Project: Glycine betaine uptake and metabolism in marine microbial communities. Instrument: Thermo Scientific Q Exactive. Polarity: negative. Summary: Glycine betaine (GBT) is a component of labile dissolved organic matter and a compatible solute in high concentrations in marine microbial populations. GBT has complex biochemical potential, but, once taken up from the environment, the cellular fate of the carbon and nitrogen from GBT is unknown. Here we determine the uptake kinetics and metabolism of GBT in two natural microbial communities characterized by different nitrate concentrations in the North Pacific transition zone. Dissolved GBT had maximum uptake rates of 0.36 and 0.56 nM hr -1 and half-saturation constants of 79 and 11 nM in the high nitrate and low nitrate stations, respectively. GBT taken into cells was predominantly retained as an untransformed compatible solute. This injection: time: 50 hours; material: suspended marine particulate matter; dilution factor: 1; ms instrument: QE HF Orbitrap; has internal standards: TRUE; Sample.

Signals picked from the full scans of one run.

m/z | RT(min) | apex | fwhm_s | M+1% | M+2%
227.9794 | 4.23 | 2.6e5 | 39 | - | -
125.0346 | 4.23 | 2.0e5 | 8 | - | -
311.1690 | 4.24 | 1.4e5 | 15 | - | -
112.9982 | 4.24 | 1.2e5 | 5 | - | -
60.9737 | 4.26 | 1.6e5 | 12 | - | -
560.8758 | 4.26 | 1.3e5 | 8 | - | -
92.0495 | 4.26 | 1.1e5 | 10 | - | -
60.8696 | 4.27 | 6.7e5 | 8 | - | -
316.7393 | 4.27 | 2.5e5 | 8 | - | -
90.9702 | 4.27 | 1.2e5 | 18 | - | -
60.9568 | 4.30 | 3.1e5 | 17 | - | -
215.8374 | 4.34 | 1.3e5 | 10 | - | -
87.0076 | 4.37 | 1.7e5 | 32 | - | -
163.0618 | 4.38 | 6.6e5 | 7 | - | -
186.0780 | 4.38 | 6.6e5 | 7 | - | -
123.0553 | 4.38 | 6.4e5 | 4 | - | -
136.0506 | 4.38 | 6.3e5 | 4 | - | -
111.0553 | 4.38 | 6.2e5 | 4 | - | -
121.0509 | 4.38 | 6.1e5 | 4 | - | -
105.0447 | 4.38 | 5.9e5 | 6 | - | -
133.0510 | 4.38 | 5.5e5 | 6 | - | -
81.0446 | 4.38 | 4.9e5 | 7 | - | -
86.0236 | 4.38 | 4.9e5 | 8 | - | -
130.0401 | 4.38 | 4.7e5 | 5 | - | -
159.0668 | 4.38 | 4.6e5 | 8 | - | -
110.0349 | 4.38 | 4.5e5 | 8 | - | -
150.0664 | 4.38 | 4.4e5 | 8 | - | -
134.0350 | 4.38 | 3.5e5 | 5 | - | -
138.0663 | 4.38 | 3.5e5 | 8 | - | -
118.0400 | 4.38 | 3.3e5 | 6 | - | -
336.3277 | 4.38 | 1.2e5 | 8 | - | -
141.0005 | 4.38 | 8.5e4 | 19 | - | -
61.0045 | 4.40 | 2.9e5 | 24 | - | -
227.2016 | 4.40 | 1.5e5 | 39 | - | -
112.9846 | 4.40 | 1.1e5 | 6 | - | -
61.0271 | 4.41 | 2.9e5 | 29 | - | -
161.9129 | 4.41 | 2.2e5 | 9 | - | -
63.9913 | 4.41 | 2.1e5 | 18 | - | -
60.8696 | 4.43 | 7.3e5 | 9 | - | -
60.9667 | 4.43 | 6.2e5 | 9 | - | -
61.0169 | 4.43 | 5.0e5 | 13 | - | -
114.9351 | 4.45 | 6.0e5 | 9 | - | -
61.0078 | 4.45 | 1.8e5 | 9 | - | -
248.8938 | 4.45 | 1.7e5 | 5 | - | -
61.0047 | 4.46 | 3.2e5 | 27 | - | -
61.9832 | 4.46 | 2.5e5 | 11 | - | -
61.9913 | 4.48 | 2.6e5 | 34 | - | -
60.9737 | 4.51 | 2.1e5 | 10 | - | -
61.0100 | 4.51 | 2.0e5 | 14 | - | -
129.0911 | 4.51 | 1.4e5 | 25 | - | -
68.0130 | 4.52 | 7.6e5 | 4 | - | -
120.0556 | 4.52 | 6.0e5 | 7 | - | -
105.0447 | 4.52 | 5.7e5 | 10 | - | -
130.0401 | 4.52 | 5.5e5 | 5 | - | -
148.0507 | 4.52 | 5.4e5 | 4 | - | -
147.0667 | 4.52 | 5.4e5 | 4 | - | -
159.0668 | 4.52 | 5.2e5 | 4 | - | -
163.0617 | 4.52 | 5.2e5 | 10 | - | -
131.0353 | 4.52 | 4.9e5 | 5 | - | -
122.0349 | 4.52 | 4.8e5 | 7 | - | -
133.0510 | 4.52 | 4.6e5 | 10 | - | -
186.0780 | 4.52 | 4.5e5 | 4 | - | -
171.0669 | 4.52 | 4.5e5 | 15 | - | -
124.0506 | 4.52 | 4.4e5 | 4 | - | -
157.0511 | 4.52 | 4.3e5 | 9 | - | -
150.0664 | 4.52 | 4.3e5 | 10 | - | -
134.0351 | 4.52 | 3.9e5 | 8 | - | -
95.0239 | 4.52 | 3.5e5 | 5 | - | -
115.0390 | 4.52 | 2.9e5 | 33 | - | -
177.0776 | 4.52 | 2.4e5 | 10 | - | -
134.0714 | 4.52 | 2.2e5 | 8 | - | -
175.0618 | 4.52 | 2.1e5 | 7 | - | -
100.0393 | 4.52 | 2.1e5 | 37 | - | -
198.0781 | 4.52 | 2.0e5 | 9 | - | -
61.0056 | 4.52 | 1.9e5 | 14 | - | -
144.0558 | 4.52 | 1.7e5 | 10 | - | -
172.0623 | 4.52 | 1.6e5 | 6 | - | -
112.9981 | 4.52 | 1.2e5 | 12 | - | -
207.0876 | 4.56 | 1.3e5 | 5 | - | -
61.9983 | 4.62 | 2.1e5 | 6 | - | -
146.0715 | 4.62 | 1.3e5 | 10 | - | -
92.0242 | 4.63 | 4.9e5 | 5 | - | -
138.0187 | 4.65 | 1.9e5 | 140 | - | -
96.0080 | 4.65 | 8.9e4 | 10 | - | -
90.9701 | 4.67 | 8.1e4 | 6 | - | -
281.2487 | 4.68 | 1.1e5 | 8 | - | -
123.9010 | 4.68 | 1.1e5 | 7 | - | -
61.0266 | 4.71 | 2.7e5 | 24 | - | -
61.0174 | 4.73 | 3.8e5 | 5 | - | -
112.9981 | 4.73 | 1.4e5 | 21 | - | -
194.0755 | 4.74 | 1.3e5 | 13 | - | -
60.9570 | 4.76 | 2.8e5 | 11 | - | -
63.9995 | 4.76 | 1.4e5 | 16 | - | -
74.9926 | 4.76 | 1.3e5 | 30 | - | -
87.0075 | 4.81 | 1.5e5 | 8 | - | -
311.1691 | 4.81 | 1.4e5 | 29 | - | -
112.9845 | 4.82 | 1.3e5 | 9 | - | -
61.0359 | 4.84 | 3.5e5 | 43 | - | -
227.9741 | 4.84 | 2.5e5 | 18 | - | -
114.9351 | 4.87 | 6.0e5 | 8 | - | -
92.0243 | 4.92 | 6.8e5 | 11 | - | -
82.0287 | 4.92 | 6.4e5 | 6 | - | -
125.0346 | 4.92 | 1.5e5 | 12 | - | -
239.1401 | 4.92 | 9.6e4 | 14 | - | -
61.0167 | 4.95 | 7.7e5 | 7 | - | -
60.9567 | 4.95 | 3.7e5 | 49 | - | -
162.0665 | 4.95 | 1.9e5 | 14 | - | -
154.0866 | 4.95 | 1.6e5 | 37 | - | -
91.0290 | 4.96 | 7.7e5 | 8 | - | -
145.0510 | 4.96 | 5.8e5 | 13 | - | -
68.0130 | 4.96 | 4.8e5 | 9 | - | -
61.0174 | 4.96 | 4.1e5 | 21 | - | -
123.0554 | 4.96 | 4.0e5 | 11 | - | -
171.0669 | 4.96 | 3.3e5 | 6 | - | -
111.0553 | 4.96 | 3.2e5 | 9 | - | -
110.0349 | 4.96 | 3.2e5 | 9 | - | -
148.0507 | 4.96 | 2.8e5 | 15 | - | -
138.0663 | 4.96 | 2.6e5 | 11 | - | -
122.0349 | 4.96 | 2.5e5 | 8 | - | -
159.0668 | 4.96 | 2.4e5 | 16 | - | -
95.0240 | 4.96 | 2.4e5 | 11 | - | -
227.9770 | 4.96 | 2.2e5 | 19 | - | -
189.0775 | 4.96 | 1.8e5 | 10 | - | -
82.0399 | 4.98 | 7.5e5 | 10 | - | -
120.0557 | 4.98 | 5.0e5 | 8 | - | -
163.0617 | 4.98 | 3.0e5 | 18 | - | -
107.0240 | 4.98 | 2.6e5 | 9 | - | -
146.0715 | 4.98 | 2.1e5 | 13 | - | -
96.0556 | 4.98 | 1.9e5 | 12 | - | -
92.0494 | 4.98 | 1.8e5 | 24 | - | -
162.0778 | 4.98 | 1.7e5 | 10 | - | -
149.0460 | 4.98 | 1.5e5 | 10 | - | -
165.0775 | 4.98 | 9.9e4 | 8 | - | -
60.9788 | 5.00 | 1.9e5 | 7 | - | -
96.0080 | 5.00 | 1.2e5 | 4 | - | -
141.0006 | 5.00 | 1.2e5 | 5 | - | -
228.9318 | 5.01 | 1.9e5 | 116 | - | -
74.9895 | 5.01 | 1.6e5 | 22 | - | -
101.0346 | 5.01 | 8.0e4 | 6 | - | -
121.0509 | 5.03 | 4.7e5 | 8 | - | -
131.0353 | 5.03 | 4.2e5 | 11 | - | -
147.0667 | 5.03 | 2.7e5 | 8 | - | -
144.0558 | 5.03 | 2.1e5 | 10 | - | -
108.0192 | 5.03 | 1.6e5 | 8 | - | -
187.0619 | 5.03 | 1.2e5 | 13 | - | -
100.0393 | 5.04 | 1.2e5 | 19 | - | -
105.0447 | 5.06 | 5.4e5 | 12 | - | -
186.0780 | 5.06 | 4.1e5 | 14 | - | -
198.0781 | 5.06 | 2.1e5 | 10 | - | -
160.0508 | 5.06 | 1.3e5 | 11 | - | -
130.0401 | 5.07 | 3.3e5 | 17 | - | -
135.0966 | 5.09 | 1.3e5 | 8 | - | -
61.0016 | 5.10 | 7.0e5 | 3 | - | -
60.8696 | 5.10 | 6.2e5 | 8 | - | -
188.9388 | 5.12 | 2.0e5 | 43 | - | -
129.0911 | 5.14 | 1.4e5 | 32 | - | -
180.0934 | 5.15 | 3.5e5 | 34 | - | -
72.0079 | 5.17 | 1.6e5 | 24 | - | -
107.0240 | 5.17 | 9.7e4 | 12 | - | -
164.0346 | 5.18 | 2.1e5 | 57 | - | -
124.0506 | 5.20 | 2.2e5 | 32 | - | -
114.9351 | 5.21 | 6.0e5 | 21 | - | -
194.9054 | 5.21 | 2.4e5 | 29 | - | -
88.0028 | 5.21 | 1.1e5 | 11 | - | -
95.9790 | 5.23 | 1.2e5 | 17 | - | -
61.0360 | 5.25 | 3.4e5 | 8 | - | -
178.0805 | 5.25 | 1.8e5 | 33 | - | -
128.0343 | 5.25 | 9.5e4 | 13 | - | -
60.8696 | 5.26 | 5.2e5 | 6 | - | -
261.0965 | 5.26 | 3.5e5 | 29 | - | -
117.9276 | 5.26 | 2.0e5 | 71 | - | -
154.0865 | 5.29 | 1.4e5 | 17 | - | -
102.0549 | 5.29 | 1.3e5 | 19 | - | -
157.0116 | 5.29 | 1.1e5 | 12 | - | -
114.9351 | 5.37 | 7.4e5 | 4 | - | -
325.1849 | 5.37 | 1.1e5 | 6 | - | -
95.9830 | 5.38 | 2.5e5 | 25 | - | -
227.9727 | 5.38 | 2.2e5 | 35 | - | -
61.0273 | 5.41 | 2.6e5 | 8 | - | -
60.9734 | 5.41 | 1.7e5 | 13 | - | -
199.0364 | 5.41 | 1.4e5 | 9 | - | -
178.0805 | 5.43 | 1.4e5 | 8 | - | -
60.8696 | 5.45 | 4.6e5 | 4 | - | -
61.0051 | 5.45 | 2.6e5 | 7 | - | -
61.0368 | 5.46 | 1.8e5 | 7 | - | -
103.9978 | 5.46 | 1.0e5 | 9 | - | -
166.9567 | 5.48 | 1.2e5 | 14 | - | -
114.9351 | 5.52 | 5.5e5 | 11 | - | -
61.0174 | 5.52 | 4.3e5 | 17 | - | -
61.0269 | 5.52 | 3.3e5 | 41 | - | -
162.9593 | 5.52 | 2.3e5 | 63 | - | -
60.9668 | 5.54 | 6.6e5 | 11 | - | -
60.8696 | 5.54 | 5.7e5 | 9 | - | -
226.0542 | 5.54 | 3.1e5 | 55 | - | -
560.8760 | 5.54 | 1.7e5 | 16 | - | -
74.9927 | 5.55 | 1.8e5 | 5 | - | -
115.0391 | 5.55 | 1.1e5 | 16 | - | -
183.9738 | 5.57 | 6.8e5 | 25 | - | -
130.0401 | 5.58 | 7.1e5 | 6 | - | -
171.0669 | 5.58 | 7.0e5 | 5 | - | -
120.0557 | 5.58 | 6.6e5 | 6 | - | -
131.0353 | 5.58 | 6.5e5 | 4 | - | -
134.0351 | 5.58 | 5.6e5 | 6 | - | -
157.0512 | 5.58 | 5.4e5 | 13 | - | -
148.0507 | 5.58 | 5.3e5 | 11 | - | -
150.0664 | 5.58 | 4.8e5 | 6 | - | -
186.0780 | 5.58 | 4.5e5 | 6 | - | -
159.0669 | 5.58 | 3.3e5 | 13 | - | -
146.0714 | 5.58 | 3.1e5 | 4 | - | -
162.0665 | 5.58 | 2.8e5 | 9 | - | -
157.0116 | 5.58 | 1.2e5 | 13 | - | -
145.0511 | 5.60 | 7.8e5 | 7 | - | -
163.0617 | 5.60 | 5.6e5 | 6 | - | -
105.0447 | 5.60 | 4.9e5 | 9 | - | -
133.0510 | 5.60 | 4.6e5 | 12 | - | -
136.0506 | 5.60 | 4.3e5 | 8 | - | -
123.0554 | 5.60 | 3.9e5 | 6 | - | -
68.0130 | 5.60 | 3.7e5 | 10 | - | -
147.0667 | 5.60 | 3.7e5 | 6 | - | -
175.0619 | 5.60 | 2.9e5 | 10 | - | -
177.0775 | 5.60 | 2.4e5 | 6 | - | -
122.0349 | 5.60 | 2.4e5 | 6 | - | -
108.0192 | 5.60 | 1.9e5 | 4 | - | -
65.9972 | 5.60 | 1.8e5 | 8 | - | -
96.0556 | 5.60 | 1.6e5 | 12 | - | -
102.0549 | 5.60 | 1.2e5 | 8 | - | -
92.0242 | 5.61 | 7.1e5 | 9 | - | -
65.0134 | 5.61 | 6.3e5 | 8 | - | -
121.0509 | 5.61 | 6.2e5 | 9 | - | -
111.0553 | 5.61 | 3.7e5 | 9 | - | -
110.0349 | 5.61 | 3.3e5 | 6 | - | -
162.0777 | 5.61 | 3.0e5 | 9 | - | -
124.0506 | 5.61 | 2.9e5 | 8 | - | -
173.0824 | 5.61 | 2.6e5 | 11 | - | -
138.0663 | 5.61 | 2.5e5 | 6 | - | -
95.0240 | 5.61 | 2.4e5 | 12 | - | -
108.0556 | 5.61 | 2.1e5 | 6 | - | -
99.0189 | 5.61 | 1.8e5 | 8 | - | -
121.0397 | 5.61 | 1.5e5 | 5 | - | -
114.9351 | 5.63 | 5.8e5 | 6 | - | -
141.0004 | 5.64 | 1.3e5 | 11 | - | -
239.1060 | 5.66 | 1.1e5 | 15 | - | -
112.9846 | 5.69 | 1.0e5 | 10 | - | -
90.0086 | 5.71 | 1.2e5 | 8 | - | -
74.9926 | 5.72 | 1.1e5 | 8 | - | -
61.0267 | 5.74 | 3.3e5 | 9 | - | -
60.9743 | 5.77 | 1.3e5 | 10 | - | -
91.0389 | 5.77 | 1.2e5 | 6 | - | -
172.0067 | 5.80 | 7.4e5 | 21 | - | -
60.9666 | 5.80 | 5.4e5 | 5 | - | -
114.9352 | 5.82 | 6.0e5 | 10 | - | -
154.0866 | 5.82 | 1.5e5 | 34 | - | -
115.0390 | 5.83 | 1.1e5 | 8 | - | -
120.0556 | 5.85 | 5.8e5 | 4 | - | -
105.0447 | 5.85 | 5.5e5 | 5 | - | -
130.0400 | 5.85 | 4.9e5 | 6 | - | -
121.0509 | 5.85 | 4.9e5 | 4 | - | -
118.0401 | 5.85 | 4.7e5 | 5 | - | -
136.0507 | 5.85 | 4.7e5 | 5 | - | -
131.0354 | 5.85 | 4.4e5 | 4 | - | -
163.0616 | 5.85 | 3.8e5 | 6 | - | -
177.0775 | 5.85 | 2.9e5 | 8 | - | -
162.0665 | 5.85 | 2.4e5 | 7 | - | -
97.0396 | 5.85 | 2.1e5 | 24 | - | -
173.0826 | 5.85 | 2.0e5 | 8 | - | -
100.0393 | 5.85 | 1.4e5 | 34 | - | -
92.0494 | 5.85 | 1.4e5 | 15 | - | -
138.0187 | 5.86 | 1.3e5 | 6 | - | -
72.0079 | 5.86 | 1.3e5 | 7 | - | -
141.0005 | 5.86 | 9.3e4 | 7 | - | -
560.8766 | 5.88 | 1.5e5 | 10 | - | -
114.9351 | 5.90 | 5.9e5 | 9 | - | -
239.1400 | 5.90 | 1.3e5 | 22 | - | -
146.9651 | 5.90 | 1.3e5 | 5 | - | -
89.0232 | 5.93 | 7.0e5 | 45 | - | -
60.9568 | 5.94 | 3.3e5 | 21 | - | -
135.0658 | 5.94 | 2.1e5 | 22 | - | -
311.1691 | 5.94 | 1.7e5 | 18 | - | -
60.9791 | 5.96 | 2.2e5 | 7 | - | -
61.0269 | 5.97 | 3.3e5 | 45 | - | -
164.0346 | 5.97 | 1.2e5 | 6 | - | -
102.0549 | 5.97 | 1.2e5 | 12 | - | -
227.2015 | 5.99 | 1.5e5 | 27 | - | -
60.8696 | 6.00 | 7.3e5 | 17 | - | -
227.9678 | 6.00 | 2.3e5 | 21 | - | -
65.0133 | 6.02 | 6.1e5 | 7 | - | -
92.0243 | 6.02 | 5.2e5 | 8 | - | -
136.0506 | 6.02 | 4.3e5 | 7 | - | -
138.0663 | 6.02 | 2.5e5 | 15 | - | -
193.0501 | 6.02 | 2.3e5 | 24 | - | -
96.0556 | 6.02 | 1.5e5 | 17 | - | -
121.0397 | 6.02 | 1.0e5 | 9 | - | -
336.3277 | 6.03 | 1.1e5 | 11 | - | -
60.9783 | 6.05 | 2.4e5 | 22 | - | -
123.9010 | 6.05 | 1.9e5 | 52 | - | -
243.0623 | 6.05 | 1.9e5 | 13 | - | -
121.0509 | 6.06 | 6.1e5 | 9 | - | -
186.0780 | 6.06 | 5.0e5 | 8 | - | -
133.0510 | 6.06 | 4.9e5 | 6 | - | -
131.0353 | 6.06 | 4.3e5 | 12 | - | -
157.0512 | 6.06 | 4.0e5 | 12 | - | -
162.0665 | 6.06 | 2.7e5 | 11 | - | -
189.0775 | 6.06 | 2.7e5 | 6 | - | -
198.0781 | 6.06 | 2.6e5 | 10 | - | -
172.0623 | 6.06 | 2.0e5 | 6 | - | -
185.0825 | 6.06 | 1.3e5 | 7 | - | -
114.9351 | 6.08 | 6.1e5 | 12 | - | -
227.9697 | 6.08 | 2.1e5 | 5 | - | -
61.0054 | 6.08 | 1.8e5 | 6 | - | -
111.0189 | 6.10 | 2.9e5 | 32 | - | -
92.0494 | 6.10 | 1.9e5 | 36 | - | -
60.9738 | 6.10 | 1.4e5 | 23 | - | -
90.9702 | 6.10 | 1.3e5 | 19 | - | -
129.0911 | 6.11 | 1.4e5 | 58 | - | -
152.0015 | 6.11 | 1.2e5 | 22 | - | -
61.9980 | 6.13 | 2.3e5 | 7 | - | -
145.0511 | 6.14 | 5.9e5 | 6 | - | -
68.0130 | 6.14 | 4.7e5 | 6 | - | -
122.0349 | 6.14 | 2.4e5 | 17 | - | -
128.0343 | 6.14 | 1.2e5 | 12 | - | -
171.0669 | 6.16 | 5.0e5 | 14 | - | -
159.0668 | 6.16 | 2.9e5 | 7 | - | -
102.0549 | 6.17 | 1.1e5 | 10 | - | -
130.0401 | 6.19 | 5.4e5 | 5 | - | -
131.0353 | 6.19 | 5.3e5 | 10 | - | -
107.0433 | 6.19 | 4.3e5 | 12 | - | -
146.0715 | 6.19 | 2.4e5 | 9 | - | -
96.0556 | 6.19 | 1.9e5 | 8 | - | -
146.0239 | 6.19 | 9.2e4 | 5 | - | -
208.0613 | 6.22 | 1.1e5 | 9 | - | -
61.0173 | 6.23 | 4.8e5 | 12 | - | -
115.0390 | 6.23 | 1.3e5 | 16 | - | -
227.9675 | 6.25 | 2.1e5 | 27 | - | -
92.0242 | 6.26 | 4.8e5 | 6 | - | -
136.0507 | 6.26 | 4.0e5 | 5 | - | -
99.0189 | 6.26 | 3.1e5 | 13 | - | -
114.0186 | 6.26 | 2.9e5 | 5 | - | -
141.0005 | 6.26 | 1.1e5 | 8 | - | -
112.9846 | 6.26 | 9.8e4 | 13 | - | -
281.9975 | 6.28 | 1.5e5 | 15 | - | -
125.0346 | 6.28 | 1.3e5 | 10 | - | -
112.9981 | 6.28 | 1.2e5 | 31 | - | -
336.3278 | 6.28 | 1.0e5 | 10 | - | -
61.0032 | 6.29 | 5.1e5 | 5 | - | -
60.9797 | 6.29 | 3.3e5 | 8 | - | -
227.2015 | 6.29 | 1.6e5 | 22 | - | -
114.9351 | 6.31 | 6.1e5 | 20 | - | -
115.0754 | 6.31 | 3.9e5 | 34 | - | -
60.9575 | 6.31 | 3.4e5 | 13 | - | -
76.9688 | 6.31 | 2.5e5 | 206 | - | -
90.9703 | 6.31 | 1.3e5 | 11 | - | -
560.8761 | 6.32 | 1.3e5 | 19 | - | -
123.0666 | 6.37 | 1.0e5 | 9 | - | -
61.9983 | 6.40 | 2.2e5 | 27 | - | -
122.0349 | 6.42 | 3.1e5 | 7 | - | -
149.0459 | 6.42 | 1.3e5 | 10 | - | -
80.9156 | 6.42 | 1.1e5 | 12 | - | -
96.9763 | 6.42 | 9.3e4 | 11 | - | -
122.9665 | 6.45 | 1.6e5 | 116 | - | -
164.0710 | 6.49 | 2.4e5 | 25 | - | -
188.9389 | 6.49 | 1.4e5 | 13 | - | -
143.1068 | 6.51 | 3.6e5 | 134 | - | -
112.9981 | 6.51 | 1.2e5 | 22 | - | -
60.9782 | 6.52 | 1.7e5 | 6 | - | -
121.0509 | 6.54 | 7.4e5 | 5 | - | -
131.0353 | 6.54 | 6.5e5 | 7 | - | -
136.0506 | 6.54 | 6.5e5 | 6 | - | -
123.0554 | 6.54 | 6.3e5 | 4 | - | -
68.0130 | 6.54 | 6.1e5 | 9 | - | -
133.0510 | 6.54 | 6.0e5 | 7 | - | -
82.0286 | 6.54 | 5.9e5 | 3 | - | -
148.0507 | 6.54 | 5.7e5 | 5 | - | -
150.0664 | 6.54 | 5.6e5 | 4 | - | -
159.0669 | 6.54 | 5.6e5 | 5 | - | -
111.0553 | 6.54 | 5.4e5 | 7 | - | -
186.0780 | 6.54 | 5.3e5 | 8 | - | -
124.0506 | 6.54 | 5.2e5 | 5 | - | -
171.0669 | 6.54 | 5.1e5 | 7 | - | -
81.0446 | 6.54 | 4.9e5 | 8 | - | -
110.0349 | 6.54 | 4.8e5 | 6 | - | -
134.0351 | 6.54 | 4.7e5 | 4 | - | -
138.0663 | 6.54 | 4.4e5 | 7 | - | -
147.0667 | 6.54 | 4.3e5 | 11 | - | -
130.0401 | 6.54 | 4.1e5 | 8 | - | -
99.0188 | 6.54 | 3.9e5 | 6 | - | -
162.0666 | 6.54 | 3.6e5 | 5 | - | -
97.0396 | 6.54 | 2.8e5 | 4 | - | -
96.0556 | 6.54 | 2.7e5 | 8 | - | -
189.0776 | 6.54 | 2.7e5 | 8 | - | -
135.0667 | 6.54 | 1.9e5 | 11 | - | -
108.0555 | 6.54 | 1.8e5 | 7 | - | -
119.0605 | 6.54 | 1.5e5 | 6 | - | -
213.0885 | 6.54 | 1.5e5 | 6 | - | -
117.0189 | 6.54 | 1.4e5 | 8 | - | -
112.9845 | 6.54 | 1.3e5 | 6 | - | -
96.0080 | 6.54 | 1.2e5 | 11 | - | -
120.0557 | 6.55 | 6.0e5 | 4 | - | -
105.0447 | 6.55 | 5.5e5 | 21 | - | -
157.0511 | 6.55 | 4.0e5 | 8 | - | -
95.0240 | 6.55 | 3.5e5 | 6 | - | -
